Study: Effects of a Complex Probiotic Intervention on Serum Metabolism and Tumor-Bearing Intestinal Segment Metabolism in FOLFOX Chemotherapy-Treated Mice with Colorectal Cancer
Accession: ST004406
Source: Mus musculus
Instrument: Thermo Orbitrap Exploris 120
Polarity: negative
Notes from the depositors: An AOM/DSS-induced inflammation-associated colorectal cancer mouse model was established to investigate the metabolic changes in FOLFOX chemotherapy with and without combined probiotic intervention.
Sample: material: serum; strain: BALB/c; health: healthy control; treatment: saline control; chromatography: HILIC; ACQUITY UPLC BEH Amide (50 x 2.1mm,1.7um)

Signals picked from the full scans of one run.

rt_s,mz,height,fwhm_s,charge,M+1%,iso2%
153,197.092,1.5e5,10,-,-,-
153,298.069,1.3e5,8,-,-,-
153,248.092,1.2e5,10,-,-,-
153,197.807,1.2e5,3,-,-,-
153,160.040,1.1e5,6,-,-,-
153,253.144,9.9e4,4,-,-,-
153,297.170,9.7e4,3,-,-,-
153,200.042,9.2e4,5,-,-,-
153,195.810,8.9e4,3,-,-,-
153,412.182,8.6e4,4,-,-,-
153,157.036,6.4e4,5,-,-,-
153,112.015,6.3e4,10,-,-,-
153,272.088,6.2e4,3,-,-,-
153,356.170,6.0e4,6,-,-,-
153,255.821,5.8e4,3,-,-,-
153,198.088,5.6e4,3,-,-,-
153,158.020,5.5e4,4,-,-,-
153,126.905,5.5e4,4,-,-,-
153,168.836,5.4e4,3,-,-,-
153,260.076,5.4e4,4,-,-,-
153,159.056,5.1e4,14,-,-,-
153,316.061,5.1e4,4,-,-,-
153,257.818,4.9e4,3,-,-,-
153,205.122,4.4e4,3,-,-,-
153,157.025,4.3e4,5,-,-,-
153,82.954,4.1e4,7,-,-,-
153,86.024,4.1e4,4,-,-,-
153,258.046,3.7e4,8,-,-,-
153,197.118,3.6e4,14,-,-,-
153,277.103,3.5e4,4,-,-,-
153,228.204,3.4e4,16,-,-,-
153,125.035,2.9e4,8,-,-,-
153,111.000,2.6e4,12,-,-,-
153,311.167,2.5e4,4,-,-,-
153,193.025,2.3e4,19,-,-,-
153,136.991,2.2e4,9,-,-,-
154,597.302,1.7e6,2,1,31,-
154,173.026,2.6e5,3,-,-,-
154,215.082,2.4e5,4,-,-,-
154,617.272,1.9e5,2,-,-,-
154,172.029,8.4e4,3,-,-,-
154,127.897,4.6e4,27,-,-,-
154,264.021,3.6e4,6,-,-,-
154,236.991,2.5e4,14,-,-,-
154,115.014,2.5e4,3,-,-,-
154,159.010,9.3e4,4,-,-,-
154,220.031,3.5e4,5,-,-,-
155,341.083,3.7e5,11,1,13,-
155,316.088,8.3e4,3,-,-,-
155,243.159,7.1e4,6,-,-,-
155,593.272,6.4e4,3,-,-,-
155,254.014,4.3e4,14,-,-,-
155,255.046,3.8e4,35,-,-,-
155,263.037,3.7e4,8,-,-,-
155,239.128,2.5e4,25,-,-,-
155,250.144,2.4e4,24,-,-,-
155,296.230,2.0e4,19,-,-,-
156,571.287,9.2e5,3,-,-,-
156,322.060,2.2e5,3,-,-,-
156,262.048,9.1e4,4,-,-,-
156,299.081,8.7e4,3,-,-,-
156,351.131,7.3e4,3,-,-,-
156,404.062,6.1e4,5,-,-,-
156,330.031,5.2e4,14,-,-,-
156,87.045,4.6e4,10,-,-,-
156,222.030,4.3e4,3,-,-,-
156,165.068,4.2e4,4,-,-,-
156,204.063,3.6e4,4,-,-,-
156,249.048,3.4e5,5,-,-,-
156,246.074,2.7e5,5,1,13,-
156,146.045,7.6e4,3,-,-,-
156,569.272,6.8e4,2,-,-,-
156,432.249,5.4e4,3,-,-,-
156,425.123,5.1e4,8,-,-,-
156,217.052,2.8e4,4,-,-,-
157,160.061,9.6e5,3,1,7,-
157,283.077,8.3e5,5,1,8,-
157,228.083,5.2e5,3,-,-,-
157,356.152,3.7e5,3,-,-,-
157,256.058,3.6e5,3,1,12,28
157,330.166,2.0e5,3,-,-,-
157,342.158,1.5e5,3,-,-,-
157,327.191,1.1e5,3,-,-,-
157,261.040,1.0e5,3,-,-,-
157,216.086,5.3e4,6,-,-,-
157,156.066,4.3e4,5,-,-,-
157,643.088,3.5e4,37,-,-,-
157,204.012,3.2e4,3,-,-,-
158,119.034,1.0e6,4,1,6,-
158,103.040,5.4e5,10,-,-,-
158,366.202,4.6e5,3,1,18,-
158,252.062,4.5e5,6,1,12,-
158,307.083,4.3e5,4,1,12,-
158,369.177,3.6e5,3,1,18,-
158,383.145,3.1e5,3,1,16,-
158,288.075,2.7e5,5,1,16,-
158,285.085,2.7e5,4,1,11,-
158,212.090,2.7e5,4,-,-,-
158,132.867,2.3e5,11,-,-,-
158,293.207,2.2e5,3,-,-,-
158,214.108,2.0e5,10,-,-,-
158,288.059,1.9e5,4,-,-,-
158,319.090,1.8e5,3,-,-,-
158,385.161,1.6e5,3,-,-,-
158,510.270,1.2e5,3,-,-,-
158,306.086,1.1e5,3,-,-,-
158,175.097,1.0e5,4,-,-,-
158,228.063,1.0e5,4,-,-,-
158,158.081,9.3e4,3,-,-,-
158,301.058,9.2e4,4,-,-,-
158,216.035,9.0e4,6,-,-,-
158,225.064,8.8e4,5,-,-,-
158,299.098,8.5e4,4,-,-,-
158,180.059,8.4e4,6,-,-,-
158,131.084,7.9e4,4,-,-,-
158,379.067,7.8e4,4,-,-,-
158,174.076,7.6e4,3,-,-,-
158,304.033,6.4e4,4,-,-,-
158,359.149,6.3e4,3,-,-,-
158,317.147,5.7e4,3,-,-,-
158,408.130,5.5e4,3,-,-,-
158,204.079,4.7e4,3,-,-,-
158,455.219,4.5e4,5,-,-,-
158,293.123,4.4e4,3,-,-,-
158,215.064,4.1e4,7,-,-,-
158,255.214,4.0e4,10,-,-,-
158,199.010,3.6e4,11,-,-,-
158,323.040,3.6e4,5,-,-,-
158,306.048,3.3e4,3,-,-,-
158,291.050,3.3e4,6,-,-,-
158,186.076,2.9e4,8,-,-,-
158,178.050,2.1e4,6,-,-,-
158,344.134,1.4e6,4,1,18,2
158,366.108,1.3e6,4,-,-,-
158,189.066,1.2e6,5,1,12,-
158,310.150,2.3e5,4,-,-,-
158,333.058,1.8e5,3,-,-,-
158,277.073,1.8e5,5,-,-,-
158,87.020,1.8e5,5,-,-,-
158,159.040,1.4e5,7,-,-,-
158,263.057,1.1e5,4,-,-,-
158,291.094,1.0e5,5,-,-,-
158,410.146,1.0e5,3,-,-,-
158,272.098,9.9e4,5,-,-,-
158,337.094,8.8e4,5,-,-,-
158,241.037,8.5e4,4,-,-,-
158,313.168,8.1e4,3,-,-,-
158,217.061,7.8e4,5,-,-,-
158,237.973,7.6e4,4,-,-,-
158,215.108,6.6e4,4,-,-,-
158,234.998,6.5e4,3,-,-,-
158,374.144,6.4e4,5,-,-,-
158,251.078,6.2e4,7,-,-,-
158,154.062,6.2e4,3,-,-,-
158,361.071,5.1e4,5,-,-,-
158,382.115,4.9e4,3,-,-,-
158,232.064,4.9e4,10,-,-,-
158,286.964,4.3e4,3,-,-,-
158,173.047,4.2e4,5,-,-,-
158,208.118,4.1e4,3,-,-,-
158,364.092,3.8e4,4,-,-,-
158,306.251,3.8e4,15,-,-,-
158,253.946,3.6e4,3,-,-,-
158,72.993,3.5e4,3,-,-,-
158,170.079,3.3e4,6,-,-,-
158,188.034,3.2e4,13,-,-,-
158,262.092,3.0e4,8,-,-,-
158,265.074,2.5e4,25,-,-,-
158,283.284,2.3e4,28,-,-,-
158,342.118,2.2e4,3,-,-,-
159,101.024,6.1e5,6,-,-,-
159,398.165,3.9e5,3,-,-,-
159,283.029,2.9e5,4,-,-,-
159,235.083,2.3e5,5,1,13,-
159,165.033,1.8e5,3,-,-,-
159,365.088,1.4e5,5,-,-,-
159,207.077,9.4e4,4,-,-,-
159,282.032,7.5e4,4,-,-,-
159,473.238,7.2e4,3,-,-,-
159,359.118,6.9e4,3,-,-,-
159,267.082,6.9e4,5,-,-,-
159,208.028,6.2e4,6,-,-,-
159,255.246,4.9e4,5,-,-,-
159,269.087,4.8e4,4,-,-,-
159,195.050,4.4e4,5,-,-,-
159,205.052,4.2e4,5,-,-,-
159,255.071,3.5e4,3,-,-,-
159,335.078,3.3e4,6,-,-,-
159,172.957,3.2e4,29,-,-,-
159,190.025,3.1e4,13,-,-,-
159,159.029,2.5e4,4,-,-,-
159,275.117,2.5e4,6,-,-,-
160,281.098,7.4e5,3,1,10,-
160,176.092,4.9e5,3,-,-,-
160,397.114,4.3e5,5,1,18,-
160,322.076,1.8e5,3,-,-,-
160,303.080,1.3e5,3,-,-,-
160,428.176,1.1e5,3,-,-,-
160,396.118,1.1e5,5,-,-,-
160,209.066,1.1e5,5,-,-,-
160,199.058,7.0e4,10,-,-,-
160,190.050,6.6e4,5,-,-,-
160,254.079,5.8e4,3,-,-,-
160,321.080,5.7e4,3,-,-,-
160,325.076,5.1e4,3,-,-,-
160,324.092,4.9e4,4,-,-,-
160,331.155,4.4e4,5,-,-,-
160,313.039,4.3e4,5,-,-,-
160,210.016,3.9e4,5,-,-,-
160,354.101,3.1e4,7,-,-,-
160,381.083,3.0e4,5,-,-,-
160,236.991,2.8e4,5,-,-,-
160,283.242,2.2e4,7,-,-,-
160,207.050,2.2e4,6,-,-,-
160,635.282,3.0e5,3,-,-,-
160,128.071,1.6e5,4,-,-,-
160,336.134,1.3e5,3,-,-,-
160,146.045,1.2e5,3,-,-,-
160,219.977,8.3e4,6,-,-,-
160,143.991,8.0e4,10,-,-,-
160,481.235,6.9e4,9,1,33,-
160,431.219,5.4e4,8,-,-,-
160,435.251,4.9e4,10,-,-,-
161,457.235,3.1e5,10,1,26,-
161,303.071,4.7e4,3,-,-,-
161,222.951,2.6e4,3,-,-,-
162,272.061,1.0e6,6,1,8,2
162,325.088,6.0e5,14,-,-,-
162,341.082,3.1e5,12,-,-,-
162,203.045,9.6e4,13,-,-,-
162,402.088,7.9e4,5,-,-,-
162,229.007,4.8e4,10,-,-,-
162,244.082,4.4e4,11,-,-,-
162,356.170,3.1e4,6,-,-,-
162,258.046,2.7e4,5,-,-,-
162,374.991,2.5e4,6,-,-,-
162,204.030,2.1e4,3,-,-,-
162,381.007,2.1e4,3,-,-,-
163,299.072,2.3e5,5,1,11,-
163,311.222,7.8e4,3,-,-,-
163,370.078,5.7e4,10,-,-,-
163,148.970,3.7e4,5,-,-,-
163,437.267,3.1e4,6,-,-,-
163,433.235,5.1e5,11,1,23,-
163,139.026,2.5e5,2,-,-,-
163,171.041,6.1e4,4,-,-,-
164,245.043,1.1e6,3,-,-,-
164,134.894,4.0e5,3,-,-,-
164,247.039,3.6e5,3,-,-,-
164,136.891,1.3e5,3,-,-,-
164,239.990,1.3e5,3,-,-,-
164,330.137,6.5e4,3,-,-,-
164,225.926,5.2e4,4,-,-,-
164,194.905,4.8e4,4,-,-,-
164,240.098,2.8e4,5,-,-,-
165,209.948,6.5e5,5,1,14,14
165,282.983,1.2e5,3,-,-,-
165,409.235,9.9e4,11,1,28,-
165,387.052,1.6e6,3,1,10,-
165,267.009,7.8e5,3,-,-,-
165,116.035,7.7e5,3,-,-,-
165,403.026,7.1e5,3,1,12,8
165,608.046,5.6e5,3,1,20,-
165,592.073,5.5e5,3,1,19,-
165,472.029,3.5e5,3,-,-,-
165,488.003,3.4e5,3,-,-,-
165,397.114,3.3e5,3,-,-,-
165,624.020,1.4e5,3,-,-,-
165,813.067,1.4e5,3,-,-,-
165,463.038,1.1e5,3,-,-,-
165,396.118,1.1e5,3,-,-,-
165,276.076,8.7e4,3,-,-,-
165,74.024,8.6e4,3,-,-,-
165,445.010,6.7e4,3,-,-,-
165,829.040,6.5e4,3,-,-,-
165,329.248,4.5e4,42,-,-,-
165,346.025,4.5e4,3,-,-,-
165,342.994,4.3e4,3,-,-,-
165,411.093,4.0e4,3,-,-,-
165,445.131,3.6e4,3,-,-,-
165,224.004,3.1e4,5,-,-,-
166,165.005,1.9e6,4,1,5,-
166,369.120,1.8e6,3,1,15,-
166,244.066,4.8e5,3,-,-,-
166,217.047,4.8e5,3,-,-,-
166,277.072,4.2e5,3,-,-,-
166,340.020,2.5e5,5,-,-,-
166,259.012,2.1e5,3,-,-,-
166,278.980,1.9e5,3,-,-,-
166,219.045,1.5e5,4,-,-,-
166,572.125,1.5e5,3,-,-,-
166,469.055,9.2e4,3,-,-,-
166,381.083,8.9e4,3,-,-,-
166,485.029,7.7e4,3,-,-,-
166,545.040,5.8e4,3,-,-,-
166,126.905,5.7e4,3,-,-,-
167,181.071,1.1e6,4,-,-,-
167,229.118,4.3e5,3,-,-,-
167,188.082,2.1e5,4,-,-,-
167,259.129,2.0e5,2,-,-,-
167,422.023,1.3e5,4,-,-,-
167,296.097,1.1e5,5,-,-,-
167,234.975,1.0e5,44,-,-,-
167,227.128,8.6e4,3,-,-,-
167,425.009,8.1e4,3,-,-,-
167,144.066,7.7e4,5,-,-,-
167,409.033,7.4e4,3,-,-,-
167,437.997,6.5e4,4,-,-,-
167,84.951,5.6e4,6,-,-,-
167,126.019,1.8e6,2,-,-,-
167,183.028,6.6e5,5,-,-,-
167,179.021,5.1e5,4,-,-,-
167,130.050,4.2e5,3,-,-,-
167,105.037,3.5e5,16,-,-,-
167,172.061,2.5e5,5,-,-,-
167,264.034,1.9e5,5,-,-,-
167,142.050,1.7e5,5,-,-,-
167,339.091,1.3e5,5,-,-,-
167,124.040,1.2e5,24,-,-,-
167,267.071,1.1e5,10,-,-,-
167,226.057,1.1e5,3,-,-,-
167,282.100,1.0e5,6,-,-,-
167,613.298,8.6e4,4,-,-,-
167,264.071,7.7e4,7,-,-,-
167,280.008,7.4e4,3,-,-,-
167,133.050,7.2e4,5,-,-,-
167,520.000,7.0e4,3,-,-,-
167,258.981,6.5e4,4,-,-,-
167,204.013,4.6e4,5,-,-,-
168,310.150,1.8e6,4,1,9,-
168,278.087,9.0e5,5,1,11,-
168,96.020,7.6e5,5,-,-,-
168,193.035,6.3e5,11,-,-,-
168,243.098,6.3e5,3,-,-,-
168,283.097,4.7e5,5,-,-,-
168,285.070,4.5e5,3,-,-,-
168,310.113,2.4e5,3,-,-,-
168,150.048,2.2e5,10,-,-,-
168,129.019,2.1e5,13,-,-,-
168,283.067,2.0e5,6,-,-,-
168,385.114,1.9e5,4,-,-,-
168,115.003,1.8e5,8,-,-,-
168,313.169,1.7e5,5,-,-,-
168,435.295,1.7e5,4,-,-,-
168,86.024,1.6e5,5,-,-,-
168,282.082,1.5e5,4,-,-,-
168,343.069,1.4e5,3,-,-,-
168,196.061,1.4e5,3,-,-,-
168,229.144,1.3e5,7,-,-,-
168,261.046,1.3e5,5,-,-,-
168,208.028,1.2e5,5,-,-,-
168,179.072,1.2e5,5,-,-,-
168,299.098,1.2e5,4,-,-,-
168,265.068,1.1e5,4,-,-,-
168,222.061,1.1e5,10,-,-,-
168,251.095,9.5e4,10,-,-,-
168,311.167,8.3e4,3,-,-,-
168,246.074,8.3e4,5,-,-,-
168,282.032,7.7e4,5,-,-,-
168,140.023,7.4e4,4,-,-,-
168,325.183,6.8e4,5,-,-,-
168,204.055,6.8e4,6,-,-,-
168,151.006,5.8e4,3,-,-,-
168,158.045,5.5e4,3,-,-,-
168,249.025,5.4e4,15,-,-,-
169,546.171,1.8e6,5,-,-,-
169,125.024,9.4e5,9,1,9,19
169,102.027,6.3e5,8,-,-,-
169,267.082,5.8e5,4,-,-,-
169,87.020,5.4e5,3,-,-,-
169,325.160,4.6e5,3,-,-,-
169,281.087,4.3e5,6,-,-,-
169,117.019,4.1e5,6,-,-,-
169,473.238,3.0e5,5,1,32,-
169,253.055,3.0e5,5,-,-,-
169,156.052,3.0e5,5,-,-,-
169,383.145,2.9e5,4,-,-,-
169,225.061,2.8e5,6,-,-,-
169,268.067,2.8e5,4,-,-,-
169,99.045,2.2e5,6,-,-,-
169,89.020,2.2e5,3,-,-,-
169,179.069,2.1e5,10,-,-,-
169,292.085,1.8e5,3,-,-,-
169,362.094,1.5e5,5,-,-,-
169,200.092,1.4e5,5,-,-,-
169,236.104,1.3e5,5,-,-,-
169,112.015,1.2e5,6,-,-,-
169,202.025,1.2e5,31,-,-,-
169,243.048,1.2e5,9,-,-,-
169,102.019,1.1e5,3,-,-,-
169,463.326,1.0e5,10,-,-,-
169,229.002,9.9e4,4,-,-,-
169,238.993,9.7e4,4,-,-,-
169,145.098,9.6e4,3,-,-,-
169,161.009,8.9e4,11,-,-,-
169,306.086,8.9e4,6,-,-,-
169,179.036,8.4e4,3,-,-,-
169,163.024,8.4e4,5,-,-,-
169,422.113,7.7e4,4,-,-,-
169,192.029,7.7e4,7,-,-,-
